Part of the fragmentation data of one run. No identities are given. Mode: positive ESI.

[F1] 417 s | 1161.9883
[{591.4916, 127}  {592.4994, 148}  {593.4763, 999}]

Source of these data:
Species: Bacillus subtilis
Mass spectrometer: Q Exactive
Study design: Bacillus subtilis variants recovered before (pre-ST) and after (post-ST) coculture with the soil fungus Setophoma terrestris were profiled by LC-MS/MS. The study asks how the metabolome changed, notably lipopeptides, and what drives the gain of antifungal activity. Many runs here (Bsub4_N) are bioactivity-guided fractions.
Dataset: Bacillus-Fungus interaction IV
